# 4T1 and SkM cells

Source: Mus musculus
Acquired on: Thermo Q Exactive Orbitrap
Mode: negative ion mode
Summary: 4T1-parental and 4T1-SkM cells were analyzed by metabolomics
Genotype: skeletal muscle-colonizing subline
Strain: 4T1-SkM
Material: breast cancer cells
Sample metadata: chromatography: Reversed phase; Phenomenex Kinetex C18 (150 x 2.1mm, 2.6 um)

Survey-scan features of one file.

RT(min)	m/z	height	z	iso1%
2.24	135.044	3.3e3	-	-
2.24	239.105	2.5e3	-	-
2.24	389.097	2.2e3	-	-
2.24	185.154	7.3e4	1	11
2.24	470.261	3.0e4	1	23
2.24	321.244	9.7e3	-	-
2.24	406.307	6.7e3	-	-
2.24	521.219	5.2e3	-	-
2.24	267.197	2.3e3	-	-
2.25	165.040	1.0e5	-	-
2.25	341.174	8.2e4	-	-
2.25	297.244	1.3e4	-	-
2.25	149.009	1.2e4	-	-
2.25	429.213	9.2e3	-	-
2.25	397.254	5.6e3	-	-
2.25	439.183	5.0e3	-	-
2.25	368.193	3.7e3	-	-
2.25	503.210	3.3e3	-	-
2.25	230.986	2.9e3	-	-
2.26	131.035	8.5e4	-	-
2.26	92.024	6.7e4	-	-
2.26	90.008	5.7e4	-	-
2.26	132.056	4.6e4	-	-
2.26	157.051	3.4e4	-	-
2.26	120.055	3.4e4	-	-
2.26	120.019	3.2e4	-	-
2.26	122.035	3.2e4	-	-
2.26	147.030	2.9e4	-	-
2.26	134.035	2.4e4	-	-
2.26	159.067	2.2e4	-	-
2.26	172.062	1.8e4	-	-
2.26	124.014	1.7e4	-	-
2.26	136.050	1.7e4	-	-
2.26	158.046	1.4e4	-	-
2.26	213.089	1.1e4	-	-
2.26	144.056	1.0e4	-	-
2.26	146.071	8.5e3	-	-
2.26	200.094	5.8e3	-	-
2.26	162.066	5.4e3	-	-
2.26	199.073	5.0e3	-	-
2.26	401.141	4.4e3	-	-
2.26	146.054	4.0e3	-	-
2.26	134.054	3.9e3	-	-
2.26	188.093	3.8e3	-	-
2.26	133.040	3.6e3	-	-
2.26	166.015	3.3e3	-	-
2.26	158.071	2.7e3	-	-
2.27	142.040	5.7e3	-	-
2.27	283.228	4.8e3	-	-
2.28	311.202	3.6e4	-	-
2.28	343.171	3.4e4	-	-
2.28	408.268	1.7e4	-	-
2.28	467.233	1.6e4	-	-
2.28	125.899	1.1e4	-	-
2.28	285.243	3.9e3	-	-
2.28	781.518	3.0e3	-	-
2.28	148.906	2.9e3	-	-
2.29	403.289	5.7e4	-	-
2.29	118.931	2.2e4	-	-
2.29	379.243	9.2e3	-	-
2.29	211.170	3.7e3	-	-
2.29	545.209	3.1e3	-	-
2.29	425.185	5.7e4	1	28
2.29	90.008	3.3e4	-	-
2.29	405.304	2.8e4	-	-
2.29	342.176	1.3e4	-	-
2.29	526.203	7.5e3	-	-
2.29	411.234	5.0e3	-	-
2.29	144.991	4.0e3	-	-
2.29	130.991	3.3e3	-	-
2.29	678.552	3.1e3	-	-
2.30	250.145	4.7e4	-	-
2.30	116.024	1.8e4	-	-
2.30	104.024	1.8e4	-	-
2.30	93.008	1.7e4	-	-
2.30	94.003	9.8e3	-	-
2.30	779.517	7.7e3	-	-
2.31	125.899	7.6e3	-	-
2.31	293.180	2.3e3	-	-
2.32	315.254	4.2e3	-	-
2.32	137.986	4.0e3	-	-
2.32	172.097	2.9e3	-	-
2.33	108.019	3.4e4	-	-
2.33	329.046	9.7e3	-	-
2.33	99.924	7.5e3	-	-
2.33	174.078	6.2e3	-	-
2.33	543.482	3.1e3	-	-
2.33	549.290	3.1e3	-	-
2.34	301.166	9.5e4	-	-
2.34	529.466	3.7e4	-	-
2.34	299.259	2.3e4	1	19
2.34	362.281	5.4e3	-	-
2.34	297.244	4.2e4	-	-
2.34	381.241	3.6e3	-	-
2.34	139.050	2.4e3	-	-
2.34	136.990	1.9e3	-	-
2.35	381.260	8.6e3	-	-
2.35	189.077	3.7e3	-	-
2.35	160.910	3.5e3	-	-
2.35	389.520	2.8e3	-	-
2.35	147.945	2.5e3	-	-
2.35	313.165	2.4e3	-	-
2.36	147.030	3.2e4	-	-
2.36	120.019	2.2e4	-	-
2.36	248.080	2.0e4	2	36
2.36	155.035	1.6e4	-	-
2.36	146.035	8.7e3	-	-
2.36	545.264	8.3e3	1	41
2.36	130.027	7.4e3	-	-
2.36	379.297	6.6e3	-	-
2.36	185.082	6.2e3	-	-
2.36	252.100	6.1e3	-	-
2.36	509.261	5.2e3	-	-
2.36	240.100	4.6e3	-	-
2.36	122.024	4.1e3	-	-
2.36	447.236	3.6e3	-	-
2.36	119.060	3.3e3	-	-
2.36	459.327	3.0e3	-	-
2.36	182.921	3.0e3	-	-
2.36	178.880	2.9e3	-	-
2.36	614.563	2.7e3	-	-
2.37	225.186	2.1e4	-	-
2.37	446.242	1.7e4	-	-
2.37	269.212	1.6e4	-	-
2.37	780.520	5.0e3	-	-
2.37	527.200	4.2e3	-	-
2.37	383.257	4.0e3	-	-
2.37	156.066	3.5e3	-	-
2.37	528.255	3.4e3	-	-
2.38	145.051	8.4e4	1	7
2.38	92.024	7.9e4	-	-
2.38	90.008	7.1e4	-	-
2.38	130.040	5.9e4	1	7
2.38	133.051	5.2e4	-	-
2.38	116.024	3.5e4	-	-
2.38	121.051	3.3e4	-	-
2.38	118.040	3.2e4	-	-
2.38	109.039	3.1e4	-	-
2.38	117.019	2.6e4	-	-
2.38	147.067	2.6e4	-	-
2.38	171.067	2.5e4	-	-
2.38	469.284	2.4e4	1	32
2.38	124.050	2.4e4	-	-
2.38	108.019	2.4e4	-	-
2.38	104.024	2.3e4	-	-
2.38	186.078	2.3e4	-	-
2.38	99.019	2.3e4	-	-
2.38	93.008	2.2e4	-	-
2.38	163.062	1.9e4	-	-
2.38	110.035	1.8e4	-	-
2.38	143.035	1.7e4	1	16
2.38	95.024	1.7e4	-	-
2.38	525.201	1.7e4	-	-
2.38	198.078	1.7e4	-	-
2.38	65.013	1.7e4	-	-
2.38	219.175	1.7e4	-	-
2.38	158.046	1.5e4	-	-
2.38	69.008	1.4e4	-	-
2.38	148.051	1.3e4	-	-
2.38	118.003	1.3e4	-	-
2.38	184.062	1.3e4	-	-
2.38	150.066	1.2e4	-	-
2.38	173.082	1.2e4	-	-
2.38	68.013	1.1e4	-	-
2.38	149.046	1.1e4	-	-
2.38	160.062	1.1e4	-	-
2.38	138.066	1.0e4	-	-
2.38	225.089	9.2e3	-	-
2.38	196.062	8.5e3	-	-
2.38	161.082	8.3e3	-	-
2.38	177.077	7.5e3	-	-
2.38	146.046	7.4e3	-	-
2.38	186.041	7.0e3	-	-
2.38	197.057	6.7e3	-	-
2.38	108.055	6.7e3	-	-
2.38	121.039	6.6e3	-	-
2.38	175.062	6.6e3	-	-
2.38	96.008	6.4e3	-	-
2.38	205.073	6.2e3	-	-
2.38	94.040	6.1e3	-	-
2.38	162.066	6.1e3	-	-
2.38	135.066	6.1e3	-	-
2.38	183.067	5.9e3	-	-
2.38	211.073	5.8e3	-	-
2.38	743.524	5.5e3	-	-
2.38	212.094	5.5e3	-	-
2.38	202.073	5.4e3	-	-
2.38	187.062	5.3e3	-	-
2.38	156.056	5.3e3	-	-
2.38	689.581	4.9e3	-	-
2.38	210.078	4.9e3	-	-
2.38	187.072	4.7e3	-	-
2.38	165.077	4.7e3	-	-
2.38	188.057	4.5e3	-	-
2.38	123.019	4.4e3	-	-
2.38	162.078	4.4e3	-	-
2.38	237.089	3.8e3	-	-
2.38	98.035	3.8e3	-	-
2.38	239.105	3.7e3	-	-
2.38	160.051	3.4e3	-	-
